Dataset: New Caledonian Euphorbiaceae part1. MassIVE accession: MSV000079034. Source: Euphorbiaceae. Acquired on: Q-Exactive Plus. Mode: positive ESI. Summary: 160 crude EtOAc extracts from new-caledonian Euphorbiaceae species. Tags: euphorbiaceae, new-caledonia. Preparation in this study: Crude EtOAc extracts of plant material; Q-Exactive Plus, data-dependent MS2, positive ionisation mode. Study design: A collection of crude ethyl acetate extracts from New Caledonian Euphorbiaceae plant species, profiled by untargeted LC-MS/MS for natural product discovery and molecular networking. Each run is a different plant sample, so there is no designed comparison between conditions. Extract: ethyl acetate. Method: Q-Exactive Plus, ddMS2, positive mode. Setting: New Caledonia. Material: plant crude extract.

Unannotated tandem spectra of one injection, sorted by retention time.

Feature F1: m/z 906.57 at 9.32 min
mz_values = [466.233, 467.237, 494.272, 495.270, 503.244, 504.248, 505.251, 521.253, 522.258, 523.262, 537.251, 538.255, 539.259, 540.263, 541.267, 548.237, 549.241, 565.245, 566.247, 567.253, 568.257, 627.278];
intensity_values = [139, 149, 134, 144, 240, 529, 444, 156, 297, 264, 177, 710, 1000, 645, 129, 171, 198, 156, 466, 623, 176, 209];

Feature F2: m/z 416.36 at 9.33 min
mz_values = [57.071, 71.086, 150.068, 151.075, 152.080, 177.091, 191.107, 205.122, 416.365];
intensity_values = [46, 33, 248, 1000, 95, 137, 249, 53, 71];

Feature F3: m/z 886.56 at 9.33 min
mz_values = [420.230, 459.217, 475.210, 477.225, 485.234, 486.203, 502.237, 503.245, 513.229, 515.244, 521.260, 531.239, 536.242, 541.223, 547.233, 548.241, 549.250, 550.258, 559.234, 591.260, 609.271];
intensity_values = [33, 69, 98, 45, 230, 54, 36, 340, 53, 329, 109, 1000, 33, 83, 81, 86, 237, 41, 523, 336, 129];

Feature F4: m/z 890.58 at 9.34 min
mz_values = [485.234, 486.239, 487.246, 503.244, 504.248, 505.251, 515.242, 516.248, 517.251, 531.240, 532.243, 533.246, 534.249, 549.247, 550.252, 551.257, 559.234, 560.237, 561.241, 592.263, 593.267, 611.277];
intensity_values = [143, 272, 212, 152, 339, 287, 188, 351, 314, 343, 1000, 947, 199, 142, 293, 275, 168, 487, 530, 301, 352, 149];

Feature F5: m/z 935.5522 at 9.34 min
mz_values = [253.133, 267.149, 491.204, 492.211, 493.222, 501.231, 503.253, 505.225, 519.242, 521.219, 535.230, 536.245, 537.209, 547.237, 551.229, 552.239, 563.229, 564.238, 565.246, 566.248, 595.256, 623.251];
intensity_values = [147, 176, 472, 256, 207, 230, 303, 137, 595, 139, 161, 187, 194, 137, 295, 184, 180, 198, 1000, 220, 176, 318];

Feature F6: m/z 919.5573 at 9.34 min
mz_values = [239.155, 253.134, 267.149, 268.156, 503.252, 507.195, 517.224, 519.242, 535.238, 536.240, 537.251, 547.237, 552.274, 553.252, 563.230, 581.238, 591.224, 597.235, 598.242, 613.267, 623.249, 641.261];
intensity_values = [378, 374, 620, 569, 437, 358, 501, 756, 670, 958, 587, 555, 672, 650, 649, 396, 455, 395, 489, 895, 460, 1000];

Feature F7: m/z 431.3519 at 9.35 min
mz_values = [55.055, 57.071, 69.070, 71.086, 81.070, 83.086, 85.102, 95.086, 97.102, 109.101, 137.060, 151.075, 165.054, 165.091, 167.070, 177.091, 179.071, 179.106, 189.091, 193.086, 203.107, 207.102];
intensity_values = [67, 280, 118, 226, 77, 92, 139, 97, 57, 56, 64, 292, 147, 127, 1000, 68, 84, 73, 109, 141, 76, 135];

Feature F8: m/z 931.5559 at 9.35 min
mz_values = [475.208, 501.229, 502.231, 503.246, 504.249, 519.239, 520.250, 529.224, 531.241, 537.251, 538.257, 547.234, 548.239, 557.219, 565.246, 575.229, 579.260, 603.227, 606.250, 607.256, 608.259, 635.250];
intensity_values = [120, 249, 84, 417, 105, 171, 81, 118, 207, 130, 72, 1000, 271, 109, 97, 401, 128, 102, 72, 385, 74, 228];

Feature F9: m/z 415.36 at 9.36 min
mz_values = [57.071, 71.086, 150.068, 151.075, 152.083, 177.091, 191.107, 205.122];
intensity_values = [49, 41, 146, 1000, 53, 194, 238, 78];

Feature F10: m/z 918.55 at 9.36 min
mz_values = [69.071, 253.134, 267.149, 268.157, 475.215, 503.253, 517.227, 519.245, 535.236, 536.241, 537.256, 547.237, 551.269, 552.274, 553.247, 563.228, 581.239, 597.235, 607.257, 613.268, 639.244, 641.262];
intensity_values = [284, 274, 396, 251, 403, 264, 335, 417, 748, 427, 249, 446, 1000, 684, 301, 425, 300, 247, 335, 505, 300, 437];

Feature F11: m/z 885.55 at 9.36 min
mz_values = [475.209, 477.220, 487.210, 491.203, 501.229, 502.238, 503.244, 519.239, 520.248, 521.261, 529.224, 531.240, 534.226, 535.279, 547.234, 548.241, 549.250, 563.269, 579.261, 589.245, 606.247, 607.255];
intensity_values = [120, 53, 51, 85, 201, 83, 782, 59, 39, 99, 42, 83, 122, 64, 1000, 151, 159, 35, 309, 39, 42, 334];

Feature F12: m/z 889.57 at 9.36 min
mz_values = [485.233, 486.240, 503.244, 504.247, 505.252, 515.244, 516.248, 517.252, 522.264, 531.239, 532.242, 533.246, 549.248, 550.253, 551.258, 559.234, 560.237, 561.241, 591.260, 592.264, 593.266, 610.274];
intensity_values = [181, 224, 237, 334, 96, 222, 312, 93, 121, 547, 1000, 292, 195, 265, 103, 289, 531, 177, 164, 331, 102, 134];

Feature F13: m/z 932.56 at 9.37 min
mz_values = [475.207, 501.229, 502.242, 503.248, 504.250, 519.242, 529.223, 531.239, 532.245, 537.250, 538.258, 547.234, 548.238, 549.246, 565.247, 575.228, 576.233, 579.259, 607.255, 608.260, 635.250, 636.251];
intensity_values = [135, 261, 171, 444, 212, 193, 118, 264, 119, 162, 140, 1000, 593, 134, 141, 367, 201, 132, 399, 215, 184, 127];

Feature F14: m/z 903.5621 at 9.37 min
mz_values = [465.229, 466.236, 477.269, 491.203, 492.204, 493.265, 494.267, 503.245, 504.249, 519.241, 521.256, 522.260, 537.250, 538.257, 539.260, 547.233, 548.240, 565.245, 566.248, 581.275, 607.256, 625.261];
intensity_values = [119, 115, 89, 87, 97, 163, 86, 802, 203, 93, 443, 98, 694, 1000, 197, 265, 89, 812, 211, 94, 155, 70];

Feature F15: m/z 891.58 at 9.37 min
mz_values = [486.238, 487.243, 488.242, 504.247, 505.251, 506.255, 516.247, 517.251, 518.254, 531.239, 532.243, 533.246, 534.249, 550.252, 551.256, 552.260, 560.237, 561.241, 562.243, 592.263, 593.267, 594.269];
intensity_values = [207, 230, 135, 257, 331, 184, 281, 355, 216, 159, 663, 1000, 659, 187, 268, 197, 298, 501, 405, 173, 313, 277];

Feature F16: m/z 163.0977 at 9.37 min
mz_values = [54.035, 80.037, 81.045, 95.061, 121.064, 121.076, 122.072, 123.079, 136.087, 140.082, 163.098];
intensity_values = [957, 57, 659, 91, 97, 32, 1000, 44, 536, 47, 830];

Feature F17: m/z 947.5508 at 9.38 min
mz_values = [253.134, 267.149, 268.156, 517.224, 519.242, 521.218, 535.239, 536.242, 537.252, 545.221, 547.234, 553.247, 563.230, 564.232, 581.241, 582.248, 591.224, 597.234, 598.235, 613.266, 623.252, 641.263];
intensity_values = [435, 358, 390, 670, 660, 474, 562, 911, 548, 427, 517, 508, 868, 341, 402, 443, 395, 1000, 430, 580, 641, 709];

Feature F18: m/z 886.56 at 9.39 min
mz_values = [459.217, 475.210, 477.226, 485.234, 486.203, 501.229, 502.236, 503.244, 513.229, 515.244, 521.259, 531.239, 541.224, 547.234, 548.240, 549.250, 550.257, 559.234, 579.260, 591.260, 607.255, 609.271];
intensity_values = [72, 108, 55, 232, 52, 40, 50, 429, 50, 333, 125, 1000, 88, 176, 124, 248, 42, 526, 49, 334, 58, 132];

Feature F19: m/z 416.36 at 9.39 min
mz_values = [150.067, 151.075, 152.080, 177.091, 191.107, 205.123, 401.175, 416.364];
intensity_values = [227, 1000, 87, 119, 247, 43, 45, 64];

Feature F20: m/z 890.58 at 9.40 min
mz_values = [485.232, 486.238, 487.246, 503.243, 504.248, 505.251, 515.242, 516.247, 517.251, 531.240, 532.243, 533.246, 534.250, 549.247, 550.252, 551.257, 559.234, 560.238, 561.240, 592.263, 593.266, 611.277];
intensity_values = [143, 273, 219, 167, 355, 310, 181, 375, 324, 376, 1000, 956, 196, 141, 299, 287, 152, 497, 512, 279, 331, 143];

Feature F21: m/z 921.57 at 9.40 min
mz_values = [267.149, 268.156, 269.161, 503.246, 504.250, 519.239, 536.238, 537.249, 547.237, 548.240, 549.244, 564.234, 580.262, 592.224, 597.243, 598.242, 599.242, 608.259, 613.262, 614.271, 642.264, 643.265];
intensity_values = [473, 677, 544, 608, 668, 377, 538, 460, 614, 1000, 491, 673, 413, 442, 380, 414, 439, 591, 498, 760, 744, 391];

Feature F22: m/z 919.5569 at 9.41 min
mz_values = [69.070, 239.154, 267.149, 268.157, 269.164, 503.250, 517.233, 519.245, 535.237, 536.241, 547.235, 548.242, 553.246, 563.228, 579.262, 591.221, 597.234, 598.239, 607.257, 613.266, 623.250, 641.261];
intensity_values = [221, 259, 426, 451, 223, 462, 226, 284, 394, 265, 1000, 333, 236, 497, 393, 323, 266, 336, 626, 679, 339, 683];

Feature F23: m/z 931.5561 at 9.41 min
mz_values = [475.206, 491.204, 501.230, 502.231, 503.247, 519.241, 520.250, 529.225, 531.241, 537.252, 538.258, 547.235, 548.239, 557.219, 565.247, 575.229, 576.231, 579.262, 603.226, 607.256, 608.260, 635.251];
intensity_values = [105, 74, 222, 76, 396, 164, 68, 115, 229, 120, 84, 1000, 226, 130, 133, 382, 68, 106, 86, 397, 65, 206];

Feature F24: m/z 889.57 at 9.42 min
mz_values = [485.234, 486.240, 503.244, 504.248, 505.253, 515.244, 516.248, 517.251, 522.263, 531.240, 532.243, 533.246, 549.248, 550.253, 551.258, 559.234, 560.238, 561.241, 591.260, 592.264, 593.267, 610.273];
intensity_values = [181, 238, 225, 338, 110, 211, 339, 95, 119, 538, 1000, 299, 182, 248, 98, 274, 502, 159, 150, 288, 108, 127];

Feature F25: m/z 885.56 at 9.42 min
mz_values = [475.210, 477.221, 487.210, 491.205, 492.255, 501.229, 502.238, 503.245, 519.239, 521.261, 529.224, 531.240, 534.226, 535.279, 547.234, 548.241, 549.250, 563.268, 579.261, 589.245, 606.246, 607.255];
intensity_values = [127, 53, 45, 90, 38, 201, 87, 789, 63, 98, 41, 56, 110, 58, 1000, 141, 168, 35, 304, 39, 39, 330];

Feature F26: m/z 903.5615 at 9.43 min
mz_values = [465.229, 466.236, 491.202, 492.210, 493.257, 494.274, 501.230, 503.246, 504.252, 519.239, 520.244, 521.257, 537.251, 538.258, 539.261, 547.235, 548.240, 564.234, 565.245, 566.248, 607.256, 625.266];
intensity_values = [122, 125, 174, 188, 124, 85, 118, 872, 194, 256, 139, 426, 725, 942, 141, 298, 125, 93, 1000, 308, 189, 131];

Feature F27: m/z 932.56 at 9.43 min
mz_values = [475.206, 501.231, 502.241, 503.248, 504.251, 519.242, 520.247, 529.224, 531.240, 532.246, 537.252, 538.258, 547.235, 548.238, 557.220, 565.245, 575.230, 576.233, 579.261, 607.255, 608.260, 635.251];
intensity_values = [140, 254, 152, 421, 192, 185, 144, 138, 278, 131, 155, 133, 1000, 567, 133, 149, 408, 225, 137, 381, 234, 200];

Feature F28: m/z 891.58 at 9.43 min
mz_values = [486.238, 487.243, 488.251, 504.248, 505.251, 506.256, 516.247, 517.250, 518.254, 531.239, 532.243, 533.246, 534.249, 550.252, 551.256, 552.260, 560.237, 561.240, 562.243, 592.263, 593.267, 594.270];
intensity_values = [232, 250, 140, 256, 352, 206, 285, 338, 218, 160, 657, 1000, 667, 198, 281, 218, 310, 522, 370, 149, 288, 231];

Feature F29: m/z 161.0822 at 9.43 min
mz_values = [54.034, 67.030, 68.050, 79.030, 80.037, 81.045, 93.045, 95.061, 96.045, 105.071, 107.061, 108.056, 119.061, 120.056, 121.064, 133.064, 134.072, 135.067, 138.066, 159.067, 161.082];
intensity_values = [43, 38, 135, 215, 92, 44, 241, 49, 53, 29, 41, 20, 53, 628, 551, 44, 172, 32, 69, 37, 1000];

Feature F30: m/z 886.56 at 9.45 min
mz_values = [459.217, 475.211, 477.225, 485.234, 486.203, 501.228, 502.237, 503.245, 513.229, 515.245, 521.260, 531.240, 541.224, 547.234, 548.241, 549.250, 550.258, 559.234, 579.261, 591.261, 607.256, 609.271];
intensity_values = [69, 103, 45, 228, 54, 40, 40, 398, 51, 325, 125, 1000, 85, 145, 108, 246, 44, 519, 42, 326, 49, 128];

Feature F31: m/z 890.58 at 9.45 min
mz_values = [485.233, 486.239, 487.246, 503.243, 504.248, 505.251, 515.242, 516.247, 517.251, 531.239, 532.243, 533.246, 534.249, 549.247, 550.253, 551.257, 559.234, 560.237, 561.241, 592.264, 593.267, 611.279];
intensity_values = [141, 279, 207, 184, 361, 315, 189, 357, 289, 335, 1000, 973, 220, 136, 285, 291, 163, 540, 558, 288, 325, 135];

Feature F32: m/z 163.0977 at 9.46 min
mz_values = [54.035, 80.037, 81.045, 82.053, 95.061, 97.076, 121.064, 121.076, 122.072, 123.079, 135.104, 136.087, 140.082, 146.071, 163.098];
intensity_values = [910, 69, 578, 33, 127, 49, 81, 43, 1000, 48, 34, 611, 53, 31, 917];

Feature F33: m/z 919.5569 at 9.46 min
mz_values = [69.071, 267.149, 268.156, 503.249, 517.227, 519.247, 535.230, 536.242, 547.236, 548.242, 549.256, 553.246, 563.228, 579.263, 591.221, 597.236, 598.242, 607.256, 608.263, 613.264, 623.251, 641.261];
intensity_values = [275, 331, 263, 562, 329, 259, 274, 222, 1000, 344, 228, 209, 527, 360, 221, 247, 241, 697, 229, 427, 263, 430];

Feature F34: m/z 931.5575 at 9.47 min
mz_values = [475.207, 501.230, 503.250, 504.253, 519.241, 520.245, 529.224, 531.240, 537.251, 538.256, 547.234, 548.239, 557.219, 565.246, 575.229, 576.233, 579.261, 603.223, 607.255, 608.258, 625.267, 635.251];
intensity_values = [112, 248, 264, 71, 163, 71, 120, 293, 165, 75, 1000, 199, 150, 163, 440, 102, 101, 113, 419, 79, 89, 245];

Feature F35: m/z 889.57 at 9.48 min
mz_values = [476.211, 485.234, 486.240, 503.244, 504.248, 515.244, 516.248, 517.252, 522.263, 531.240, 532.243, 533.246, 549.249, 550.253, 551.259, 559.235, 560.238, 561.241, 591.261, 592.264, 593.268, 610.274];
intensity_values = [91, 166, 223, 206, 316, 218, 328, 101, 123, 545, 1000, 294, 188, 246, 96, 279, 499, 160, 170, 302, 118, 116];

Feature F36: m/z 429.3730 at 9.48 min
mz_values = [57.070, 64.040, 69.070, 71.085, 81.071, 85.102, 95.086, 109.102, 149.096, 163.112, 164.084, 165.091, 166.095, 175.112, 177.091, 187.112, 191.107, 201.128, 205.123, 219.138, 414.186, 415.194];
intensity_values = [152, 35, 40, 138, 53, 78, 56, 46, 108, 168, 33, 1000, 58, 66, 120, 31, 133, 41, 134, 52, 58, 70];

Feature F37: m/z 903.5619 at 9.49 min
mz_values = [465.227, 466.237, 491.202, 492.210, 493.258, 501.232, 502.239, 503.246, 504.251, 519.239, 520.245, 521.257, 537.251, 538.257, 539.264, 547.235, 548.241, 565.245, 566.248, 581.277, 607.256, 625.266];
intensity_values = [141, 114, 190, 192, 157, 122, 118, 852, 251, 288, 129, 420, 712, 1000, 192, 364, 115, 990, 334, 102, 238, 115];

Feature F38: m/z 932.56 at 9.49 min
mz_values = [501.231, 502.229, 503.251, 504.253, 519.243, 520.245, 529.225, 531.242, 532.244, 537.253, 538.257, 547.234, 548.238, 557.219, 558.222, 565.246, 575.229, 576.232, 607.256, 608.258, 635.251, 636.253];
intensity_values = [266, 132, 300, 127, 214, 120, 140, 294, 151, 157, 126, 1000, 606, 174, 119, 166, 430, 218, 416, 230, 221, 178];

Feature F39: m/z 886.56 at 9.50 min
mz_values = [459.217, 475.211, 477.226, 485.234, 486.204, 502.237, 503.245, 513.230, 515.245, 521.260, 531.240, 536.241, 541.224, 547.234, 548.241, 549.250, 550.258, 559.235, 591.261, 607.256, 608.263, 609.271];
intensity_values = [67, 102, 46, 223, 57, 40, 370, 48, 312, 119, 1000, 36, 85, 123, 94, 256, 40, 521, 334, 38, 36, 131];

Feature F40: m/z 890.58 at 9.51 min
mz_values = [485.234, 486.239, 487.246, 503.243, 504.248, 505.252, 515.242, 516.247, 517.251, 531.239, 532.243, 533.246, 534.249, 549.247, 550.252, 551.257, 559.233, 560.237, 561.240, 592.264, 593.267, 611.277];
intensity_values = [136, 290, 220, 191, 352, 293, 192, 382, 341, 353, 1000, 932, 193, 146, 306, 250, 167, 469, 538, 283, 312, 130];

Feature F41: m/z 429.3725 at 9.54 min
mz_values = [57.071, 69.070, 71.086, 81.070, 85.102, 95.086, 109.102, 137.096, 139.076, 149.096, 163.112, 165.091, 166.094, 175.112, 177.091, 187.112, 191.106, 201.127, 205.122, 219.138];
intensity_values = [199, 39, 150, 47, 94, 58, 38, 37, 31, 104, 177, 1000, 56, 54, 149, 38, 131, 35, 139, 53];

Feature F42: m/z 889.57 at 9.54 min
mz_values = [485.233, 486.239, 503.244, 504.248, 505.253, 515.243, 516.247, 517.252, 522.263, 531.239, 532.242, 533.245, 549.248, 550.253, 551.256, 559.233, 560.237, 561.240, 591.260, 592.263, 593.265, 610.274];
intensity_values = [168, 242, 219, 323, 97, 213, 369, 99, 108, 543, 1000, 284, 187, 279, 109, 263, 490, 176, 159, 302, 113, 130];

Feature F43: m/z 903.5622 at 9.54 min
mz_values = [465.228, 466.236, 491.201, 492.207, 493.269, 501.231, 503.246, 504.252, 519.240, 520.246, 521.256, 537.251, 538.258, 539.263, 547.235, 548.240, 565.245, 566.249, 579.261, 581.278, 607.256, 625.267];
intensity_values = [127, 105, 113, 123, 126, 92, 720, 176, 141, 96, 356, 799, 1000, 146, 339, 102, 799, 259, 105, 109, 219, 123];

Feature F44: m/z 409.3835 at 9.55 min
mz_values = [57.071, 63.942, 69.071, 81.070, 83.086, 93.070, 95.086, 97.102, 107.086, 109.102, 119.086, 121.101, 123.117, 133.101, 135.117, 137.133, 147.117, 149.132, 161.133, 163.148, 203.180, 217.196];
intensity_values = [103, 154, 243, 652, 372, 125, 1000, 114, 285, 487, 97, 291, 327, 165, 244, 588, 124, 197, 128, 181, 135, 101];

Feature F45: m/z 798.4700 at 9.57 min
mz_values = [64.033, 69.070, 81.070, 459.217, 460.223, 461.233, 492.252, 505.219, 519.238, 520.243, 533.255, 534.258, 535.261, 592.268, 593.275, 594.279, 595.280];
intensity_values = [42, 37, 53, 138, 138, 66, 47, 33, 49, 50, 1000, 525, 51, 201, 778, 426, 46];

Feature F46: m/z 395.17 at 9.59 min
mz_values = [57.070, 69.070, 95.086, 98.097, 109.101, 147.117, 159.117, 182.154, 311.117, 312.119];
intensity_values = [35, 33, 37, 1000, 32, 31, 31, 194, 555, 56];

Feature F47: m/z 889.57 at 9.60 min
mz_values = [476.211, 485.233, 486.239, 503.243, 504.248, 515.244, 516.247, 522.264, 531.239, 532.242, 533.245, 542.227, 549.247, 550.253, 551.257, 559.233, 560.236, 561.239, 591.260, 592.263, 593.266, 610.272];
intensity_values = [111, 177, 255, 202, 339, 195, 327, 114, 542, 1000, 284, 86, 203, 269, 135, 265, 539, 165, 138, 316, 97, 121];

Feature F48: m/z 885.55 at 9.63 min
mz_values = [69.070, 459.218, 460.223, 461.226, 475.205, 501.229, 503.245, 519.237, 520.247, 529.224, 533.255, 534.259, 547.233, 548.240, 549.247, 579.259, 592.268, 593.276, 594.279, 607.254];
intensity_values = [45, 115, 69, 37, 37, 41, 178, 68, 34, 33, 984, 183, 219, 59, 53, 49, 373, 1000, 197, 97];

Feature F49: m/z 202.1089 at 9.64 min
mz_values = [79.029, 93.045, 120.056, 121.064, 134.071, 159.117, 161.082, 162.086, 179.093, 202.109];
intensity_values = [43, 52, 170, 35, 36, 31, 1000, 52, 53, 110];

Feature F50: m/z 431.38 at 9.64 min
mz_values = [57.071, 71.086, 85.102, 136.089, 149.096, 163.112, 164.083, 165.091, 166.094, 167.070, 177.091, 178.095, 191.106, 192.110, 205.122, 206.126, 431.384];
intensity_values = [91, 67, 36, 31, 48, 49, 344, 1000, 296, 34, 54, 31, 45, 34, 105, 43, 44];

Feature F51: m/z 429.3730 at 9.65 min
mz_values = [57.071, 69.071, 71.086, 81.070, 83.086, 85.102, 95.086, 109.101, 149.096, 163.112, 164.083, 165.091, 166.094, 175.112, 177.091, 191.107, 201.127, 205.123, 219.138];
intensity_values = [171, 39, 141, 61, 31, 75, 49, 34, 100, 167, 94, 1000, 57, 59, 139, 137, 36, 137, 43];

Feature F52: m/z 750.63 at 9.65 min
mz_values = [52.948, 81.071, 83.113, 144.065, 147.117, 456.125, 459.676, 465.355, 497.841, 599.559, 750.630];
intensity_values = [8, 8, 7, 7, 8, 10, 8, 10, 7, 8, 1000];

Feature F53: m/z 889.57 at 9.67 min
mz_values = [476.213, 485.233, 486.238, 503.243, 504.247, 505.254, 515.243, 516.247, 522.261, 531.239, 532.242, 533.245, 549.248, 550.253, 551.256, 559.234, 560.237, 561.241, 591.259, 592.263, 593.268, 610.272];
intensity_values = [122, 145, 243, 215, 356, 92, 210, 338, 147, 540, 1000, 311, 203, 261, 134, 316, 516, 167, 188, 325, 121, 140];

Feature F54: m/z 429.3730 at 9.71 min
mz_values = [57.071, 64.077, 69.071, 71.086, 81.070, 83.086, 85.102, 95.086, 109.101, 149.096, 163.112, 164.083, 165.091, 166.094, 175.112, 177.091, 187.112, 191.107, 201.127, 205.122, 219.138];
intensity_values = [165, 40, 37, 133, 44, 35, 75, 52, 39, 105, 148, 120, 1000, 50, 58, 125, 31, 125, 31, 135, 54];

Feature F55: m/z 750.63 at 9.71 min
mz_values = [63.994, 81.070, 465.354, 575.737, 680.505, 750.630];
intensity_values = [79, 7, 11, 5, 7, 1000];

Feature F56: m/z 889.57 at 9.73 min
mz_values = [476.213, 486.240, 503.243, 504.247, 505.253, 515.244, 516.247, 521.258, 522.263, 531.239, 532.242, 533.246, 549.248, 550.253, 551.258, 559.233, 560.237, 561.240, 591.259, 592.263, 609.269, 610.273];
intensity_values = [185, 235, 357, 512, 151, 236, 307, 149, 201, 545, 1000, 320, 364, 573, 238, 269, 571, 166, 225, 471, 225, 419];

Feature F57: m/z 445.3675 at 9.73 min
mz_values = [57.071, 69.070, 71.086, 81.070, 83.086, 93.070, 95.086, 97.101, 107.086, 109.101, 111.080, 111.117, 121.101, 123.117, 135.116, 137.059, 139.075, 149.132, 151.075, 163.148, 165.055, 165.091];
intensity_values = [501, 729, 398, 616, 601, 220, 536, 521, 374, 325, 201, 209, 227, 179, 207, 211, 1000, 176, 219, 109, 264, 285];

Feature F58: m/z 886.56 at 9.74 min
mz_values = [459.216, 475.211, 477.223, 485.233, 502.236, 503.244, 515.244, 521.259, 531.239, 536.240, 541.223, 547.233, 548.241, 549.249, 550.257, 559.234, 563.266, 577.245, 591.260, 607.255, 608.261, 609.270];
intensity_values = [74, 219, 86, 214, 84, 708, 302, 298, 1000, 95, 93, 224, 211, 659, 137, 550, 80, 99, 516, 74, 87, 583];

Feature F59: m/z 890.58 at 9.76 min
mz_values = [476.214, 477.219, 503.244, 504.248, 505.252, 516.247, 517.251, 522.264, 523.266, 531.241, 532.243, 533.246, 549.248, 550.253, 551.257, 552.262, 560.237, 561.241, 592.264, 593.267, 610.274, 611.277];
intensity_values = [350, 303, 378, 815, 722, 378, 348, 323, 311, 366, 1000, 991, 423, 972, 860, 304, 515, 608, 515, 633, 655, 733];

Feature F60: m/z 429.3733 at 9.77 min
mz_values = [57.071, 69.071, 71.086, 81.070, 83.086, 85.102, 95.086, 109.102, 149.096, 163.112, 164.083, 165.091, 166.094, 175.112, 177.091, 187.112, 191.107, 205.122, 219.138];
intensity_values = [176, 41, 122, 55, 33, 69, 63, 38, 96, 138, 122, 1000, 46, 52, 115, 34, 124, 128, 48];
